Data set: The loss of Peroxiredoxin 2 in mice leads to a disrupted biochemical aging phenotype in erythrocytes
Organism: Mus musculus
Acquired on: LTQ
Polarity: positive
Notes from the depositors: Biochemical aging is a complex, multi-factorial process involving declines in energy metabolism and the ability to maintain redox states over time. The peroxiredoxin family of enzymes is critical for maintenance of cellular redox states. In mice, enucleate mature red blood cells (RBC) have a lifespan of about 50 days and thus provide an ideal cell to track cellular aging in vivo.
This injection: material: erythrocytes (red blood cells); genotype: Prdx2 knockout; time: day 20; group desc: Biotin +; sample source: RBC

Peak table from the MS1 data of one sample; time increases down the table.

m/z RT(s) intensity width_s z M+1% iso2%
715.4 312 1.5e4 7 - - -
757.3 312 1.2e4 3 - - -
932.4 312 1.0e4 2 - - -
660.1 312 9.6e3 2 - - -
767.9 312 5.2e4 4 - - -
374.2 312 4.6e4 2 - - -
489.2 312 4.5e4 2 - - -
405.3 312 3.7e4 2 - - -
828.0 312 3.7e4 3 - - -
582.1 312 2.9e4 2 - - -
795.3 312 2.4e4 4 - - -
664.2 312 2.4e4 1 - - -
553.4 312 2.1e4 4 - - -
724.8 312 2.0e4 3 - - -
642.8 312 2.0e4 3 - - -
993.7 312 1.8e4 3 - - -
480.9 312 1.7e4 7 - - -
712.9 312 1.3e4 5 - - -
349.3 312 4.6e4 3 - - -
779.2 312 4.6e4 2 - - -
764.8 312 3.8e4 2 - - -
475.4 312 3.6e4 4 - - -
655.5 312 1.4e4 2 - - -
529.2 312 1.2e4 6 - - -
596.2 312 1.2e4 2 - - -
876.6 312 9.0e3 2 - - -
213.2 313 5.8e4 5 - - -
319.4 313 4.2e4 3 - - -
591.4 313 2.9e4 10 - - -
675.6 313 2.5e4 3 - - -
679.4 313 2.4e4 2 1 49 -
758.4 313 2.2e4 2 - - -
622.2 313 1.8e4 3 - - -
663.2 313 1.6e4 5 - - -
644.1 313 1.6e4 3 - - -
320.2 313 5.3e4 2 - - -
235.2 313 4.9e4 3 - - -
281.3 313 3.7e4 4 - - -
800.3 313 3.0e4 2 - - -
710.8 313 2.4e4 5 - - -
503.1 313 2.2e4 5 - - -
743.4 313 2.1e4 7 - - -
814.8 313 1.9e4 6 - - -
783.3 313 1.6e4 4 - - -
674.3 314 3.1e4 2 - - -
702.4 314 3.1e4 9 - - -
551.4 314 2.9e4 5 - - -
781.1 314 2.3e4 2 - - -
780.0 314 1.9e4 5 - - -
236.2 314 1.6e4 5 - - -
550.9 314 3.0e4 3 - - -
684.2 314 2.6e4 4 - - -
552.2 314 2.1e4 2 - - -
254.2 314 2.1e4 13 - - -
614.2 314 1.4e4 4 - - -
566.3 314 1.1e4 2 - - -
414.3 314 4.3e4 3 - - -
298.3 314 3.9e4 9 - - -
242.2 314 3.9e4 5 - - -
263.2 314 3.0e4 3 - - -
211.2 314 3.0e4 3 - - -
178.2 314 2.8e4 13 - - -
690.5 314 2.2e4 2 - - -
686.7 314 2.2e4 4 - - -
782.4 314 2.1e4 5 - - -
829.2 314 2.0e4 2 - - -
595.1 314 1.7e4 3 - - -
266.2 314 1.7e4 5 - - -
613.4 314 1.5e4 5 - - -
565.6 314 1.4e4 2 - - -
494.4 314 1.4e4 4 - - -
259.3 315 6.3e4 2 - - -
660.4 315 4.5e4 2 1 50 -
265.2 315 3.8e4 2 - - -
714.5 315 2.3e4 2 - - -
225.1 315 2.3e4 4 - - -
541.5 315 2.0e4 3 - - -
143.2 315 1.6e4 5 - - -
609.4 315 1.2e4 3 - - -
882.4 315 1.1e4 2 - - -
487.3 315 1.1e4 4 - - -
365.3 315 5.4e4 2 - - -
412.6 315 5.1e4 2 - - -
590.1 315 4.6e4 4 - - -
782.8 315 4.0e4 3 - - -
481.2 315 3.9e4 11 - - -
334.2 315 3.1e4 6 - - -
785.4 315 3.1e4 2 - - -
732.4 315 2.8e4 2 - - -
807.2 315 2.3e4 2 - - -
532.1 315 2.0e4 4 - - -
904.3 315 1.7e4 4 - - -
535.5 315 1.6e4 12 - - -
193.2 315 1.4e4 4 - - -
652.7 315 1.3e4 3 - - -
593.8 315 1.1e4 6 - - -
438.3 316 6.3e4 5 - - -
866.6 316 5.7e4 3 - - -
829.6 316 5.6e4 5 - - -
838.9 316 4.7e4 5 - - -
124.1 316 2.5e4 22 - - -
605.6 316 2.0e4 2 - - -
878.2 316 1.5e4 3 - - -
221.1 316 1.1e4 4 - - -
820.4 316 1.1e4 3 - - -
867.1 316 5.7e4 3 1 60 -
255.2 316 4.4e4 4 - - -
277.2 316 3.7e4 5 - - -
805.4 316 2.6e4 6 - - -
796.4 316 2.5e4 4 1 63 -
703.3 316 2.5e4 4 - - -
737.6 316 2.3e4 3 1 55 -
589.3 316 1.7e4 4 - - -
818.4 316 1.6e4 5 - - -
461.2 316 1.2e4 5 - - -
750.3 316 5.6e4 10 - - -
268.2 316 2.7e4 8 - - -
756.3 316 2.5e4 4 - - -
430.3 316 2.5e4 6 - - -
785.7 316 2.2e4 6 - - -
824.6 316 2.0e4 2 - - -
218.1 316 1.5e4 5 - - -
637.7 316 1.1e4 4 - - -
831.0 317 3.9e4 6 - - -
296.2 317 3.5e4 3 - - -
267.2 317 2.9e4 6 - - -
668.9 317 2.8e4 3 - - -
517.3 317 1.8e4 7 - - -
675.3 317 1.7e4 3 - - -
763.1 317 1.7e4 2 - - -
148.3 317 1.3e4 4 - - -
490.3 317 1.2e4 4 - - -
751.4 317 5.7e4 7 - - -
748.6 317 4.1e4 2 - - -
755.5 317 3.2e4 4 - - -
530.1 317 2.7e4 4 - - -
705.7 317 2.6e4 3 - - -
495.1 317 2.4e4 2 - - -
704.3 317 2.2e4 10 - - -
491.4 317 1.9e4 7 - - -
639.9 317 1.8e4 3 - - -
880.7 317 1.8e4 3 - - -
596.4 317 1.7e4 4 - - -
525.0 317 1.3e4 6 - - -
719.3 318 5.9e4 3 - - -
834.3 318 5.5e4 5 - - -
712.9 318 4.8e4 3 - - -
408.1 318 4.7e4 9 - - -
453.3 318 4.0e4 6 - - -
797.2 318 3.7e4 3 - - -
723.9 318 3.6e4 2 - - -
224.1 318 3.4e4 25 - - -
808.5 318 2.6e4 8 - - -
710.7 318 2.6e4 4 - - -
691.4 318 2.5e4 5 - - -
670.0 318 2.4e4 4 - - -
838.1 318 2.2e4 3 - - -
503.4 318 2.0e4 6 - - -
868.7 318 1.9e4 3 - - -
550.4 318 1.9e4 6 - - -
546.7 318 1.8e4 2 - - -
572.2 318 1.7e4 6 - - -
194.2 318 1.5e4 12 - - -
592.4 318 1.2e4 3 - - -
830.5 318 6.0e4 3 - - -
851.6 318 4.2e4 4 - - -
239.2 318 3.6e4 8 - - -
717.2 318 2.3e4 6 - - -
177.1 318 1.8e4 13 - - -
612.4 318 1.7e4 2 - - -
842.6 318 1.6e4 5 - - -
486.1 318 1.3e4 6 - - -
381.4 318 6.2e4 3 - - -
728.8 318 5.6e4 4 1 45 -
688.5 318 3.0e4 4 - - -
826.4 318 2.6e4 8 - - -
518.2 318 2.5e4 6 - - -
494.2 318 2.3e4 4 - - -
672.6 318 2.3e4 5 - - -
804.2 318 1.9e4 5 - - -
557.3 318 1.7e4 3 - - -
387.2 319 6.0e4 8 - - -
312.3 319 4.5e4 4 - - -
729.4 319 3.8e4 3 - - -
698.6 319 3.2e4 3 - - -
724.4 319 2.7e4 6 - - -
294.2 319 2.7e4 5 - - -
807.4 319 2.6e4 3 - - -
874.3 319 2.5e4 4 1 88 -
745.5 319 2.2e4 3 - - -
509.2 319 2.1e4 7 - - -
734.7 319 1.9e4 6 - - -
598.3 319 1.9e4 2 - - -
802.2 319 1.9e4 6 - - -
700.7 319 1.8e4 2 - - -
578.9 319 1.7e4 2 - - -
783.3 319 1.7e4 6 - - -
623.3 319 1.6e4 3 - - -
552.2 319 1.6e4 4 - - -
179.4 319 1.5e4 2 - - -
131.3 319 1.2e4 6 - - -
681.2 319 1.1e4 2 - - -
306.2 319 3.7e4 4 - - -
532.5 319 2.7e4 3 - - -
542.3 319 2.5e4 8 - - -
487.5 319 2.2e4 7 - - -
695.4 319 2.1e4 3 - - -
560.2 319 2.1e4 6 - - -
685.2 319 1.5e4 6 - - -
702.3 320 4.9e4 9 1 43 -
728.2 320 4.3e4 2 - - -
147.2 320 4.0e4 13 - - -
369.4 320 3.3e4 4 - - -
630.5 320 3.2e4 2 - - -
253.2 320 2.3e4 17 - - -
740.2 320 2.1e4 6 - - -
237.2 320 1.7e4 3 - - -
238.2 320 1.5e4 2 - - -
218.2 320 1.5e4 9 - - -
808.9 320 1.4e4 2 - - -
561.4 320 1.3e4 7 - - -
464.1 320 4.5e4 8 - - -
789.9 320 4.3e4 3 - - -
759.5 320 2.8e4 4 - - -
659.6 320 2.4e4 8 - - -
614.4 320 2.3e4 5 1 60 -
801.2 320 2.2e4 7 - - -
483.2 320 2.1e4 3 - - -
457.2 320 2.0e4 7 - - -
882.5 320 1.7e4 3 - - -
222.1 320 1.4e4 6 - - -
176.2 320 1.3e4 5 - - -
269.3 320 3.8e4 10 - - -
250.2 320 2.5e4 9 - - -
233.4 320 2.2e4 4 - - -
817.9 320 2.1e4 3 - - -
593.5 320 1.8e4 4 - - -
643.5 320 1.6e4 4 - - -
132.1 320 1.6e4 3 - - -
756.6 321 6.1e4 2 1 41 -
286.1 321 5.7e4 5 - - -
292.1 321 5.1e4 3 - - -
506.2 321 3.9e4 3 - - -
510.2 321 3.7e4 3 - - -
739.1 321 3.3e4 2 - - -
374.1 321 3.1e4 7 - - -
508.2 321 2.9e4 5 - - -
448.2 321 2.7e4 11 - - -
511.3 321 2.6e4 6 - - -
800.4 321 2.5e4 7 - - -
159.2 321 2.4e4 14 - - -
543.4 321 2.2e4 4 - - -
699.8 321 2.2e4 3 - - -
799.4 321 2.1e4 4 - - -
705.5 321 2.0e4 3 - - -
622.9 321 1.8e4 2 - - -
761.1 321 1.8e4 5 - - -
646.6 321 1.8e4 4 - - -
263.3 321 1.8e4 3 - - -
291.2 321 6.2e4 5 - - -
403.2 321 6.1e4 2 - - -
500.1 321 4.7e4 3 1 48 -
432.3 321 3.9e4 9 - - -
505.4 321 3.7e4 3 - - -
822.4 321 3.5e4 2 1 47 -
758.6 321 3.5e4 5 - - -
644.4 321 2.6e4 3 - - -
890.1 321 2.4e4 3 - - -
745.6 321 2.3e4 6 - - -
594.3 321 1.9e4 5 - - -
514.2 321 1.8e4 5 - - -
613.4 321 1.7e4 2 - - -
155.1 321 1.5e4 28 - - -
806.4 322 4.3e4 7 - - -
639.5 322 2.7e4 4 - - -
766.9 322 2.6e4 4 - - -
858.6 322 2.5e4 6 - - -
710.3 322 2.4e4 5 - - -
680.1 322 1.9e4 5 - - -
716.1 322 1.9e4 3 - - -
616.3 322 1.8e4 7 - - -
131.2 322 1.5e4 11 - - -
252.2 322 1.1e4 5 - - -
241.2 322 3.9e4 7 - - -
296.2 322 2.4e4 4 - - -
524.1 322 2.1e4 4 - - -
860.2 322 2.0e4 4 - - -
492.4 322 1.9e4 15 - - -
736.4 322 1.8e4 2 - - -
728.0 322 1.8e4 4 - - -
668.6 322 1.7e4 4 - - -
611.7 322 1.5e4 4 - - -
277.2 322 1.0e4 3 - - -
379.3 322 4.8e4 3 - - -
780.4 322 2.8e4 5 - - -
429.3 322 2.7e4 8 - - -
703.4 322 2.4e4 8 - - -
688.2 322 2.3e4 5 - - -
638.6 322 1.6e4 2 - - -
670.9 322 1.4e4 4 - - -
516.2 322 1.4e4 4 - - -
309.3 323 5.2e4 2 - - -
289.3 323 5.2e4 4 - - -
287.1 323 4.8e4 2 - - -
271.2 323 4.8e4 7 - - -
496.2 323 4.1e4 3 - - -
369.2 323 3.9e4 5 - - -
713.8 323 3.7e4 2 - - -
315.1 323 3.3e4 2 - - -
660.3 323 2.8e4 4 - - -
212.2 323 2.7e4 10 - - -
668.2 323 2.3e4 2 - - -
683.9 323 2.2e4 2 - - -
866.5 323 1.9e4 8 - - -
701.3 323 1.7e4 5 - - -
658.3 323 1.5e4 6 - - -
682.6 323 1.3e4 2 - - -
901.4 323 8.7e3 4 - - -
532.3 323 3.8e4 4 - - -
825.5 323 2.8e4 3 - - -
804.6 323 2.8e4 6 - - -
688.7 323 2.8e4 3 - - -
826.5 323 2.7e4 2 - - -
762.0 323 2.1e4 5 - - -
903.8 323 2.1e4 2 - - -
104.2 323 2.1e4 17 - - -
576.3 323 2.1e4 12 - - -
574.0 323 1.8e4 4 - - -
625.4 323 1.8e4 3 - - -
220.1 323 1.6e4 2 - - -
877.5 323 1.4e4 8 - - -
694.3 323 1.4e4 4 - - -
436.2 324 4.2e4 3 - - -
761.4 324 2.7e4 2 1 72 -
844.5 324 2.4e4 5 - - -
806.9 324 2.2e4 2 - - -
861.6 324 2.1e4 6 - - -
671.7 324 1.9e4 3 - - -
621.5 324 1.7e4 2 - - -
529.4 324 1.6e4 3 - - -
483.2 324 1.4e4 4 - - -
264.1 324 5.5e4 4 - - -
493.4 324 3.0e4 5 - - -
347.4 324 3.0e4 4 - - -
160.3 324 1.8e4 6 - - -
665.5 324 1.7e4 2 - - -
261.2 324 1.6e4 2 - - -
719.1 324 1.6e4 3 - - -
564.2 324 1.5e4 5 - - -
787.6 324 1.5e4 10 - - -
266.2 324 1.3e4 2 - - -
868.4 324 1.2e4 3 - - -
597.2 324 1.1e4 4 - - -
352.2 324 4.7e4 2 - - -
784.0 324 3.0e4 3 - - -
744.5 324 2.6e4 10 - - -
696.6 324 2.6e4 5 - - -
876.5 324 2.4e4 3 - - -
467.4 324 2.3e4 3 - - -
236.2 324 2.1e4 11 - - -
853.5 324 2.0e4 2 - - -
881.5 324 8.6e3 2 - - -
843.5 325 5.0e4 2 - - -
793.9 325 4.3e4 4 - - -
455.0 325 3.5e4 3 - - -
758.3 325 2.8e4 3 - - -
497.2 325 2.4e4 5 - - -
518.3 325 1.9e4 5 - - -
711.5 325 1.4e4 2 1 67 -
299.3 325 6.0e4 5 - - -
316.2 325 5.9e4 10 - - -
807.6 325 3.5e4 10 - - -
848.3 325 3.3e4 3 - - -
593.6 325 1.9e4 3 - - -
862.4 325 1.9e4 3 - - -
467.0 325 1.9e4 4 - - -
734.1 325 1.4e4 3 - - -
831.2 325 1.3e4 4 - - -
374.2 326 4.0e4 2 - - -
792.5 326 3.6e4 15 - - -
539.4 326 2.8e4 6 - - -
732.4 326 2.8e4 6 - - -
586.2 326 2.3e4 19 - - -
888.2 326 1.8e4 2 1 65 -
393.2 326 3.9e4 16 - - -
566.3 326 3.8e4 2 - - -
775.6 326 3.8e4 5 1 79 -
285.2 326 3.7e4 6 - - -
779.5 326 3.4e4 15 - - -
600.2 326 3.2e4 6 - - -
315.4 326 2.8e4 3 - - -
570.4 326 2.3e4 5 - - -
614.2 326 2.2e4 4 - - -
826.1 326 1.9e4 3 - - -
679.8 326 1.5e4 2 - - -
760.2 326 1.5e4 2 - - -
602.2 326 1.4e4 3 - - -
292.2 326 1.4e4 3 - - -
461.3 326 4.8e4 2 - - -
168.1 326 4.6e4 19 - - -
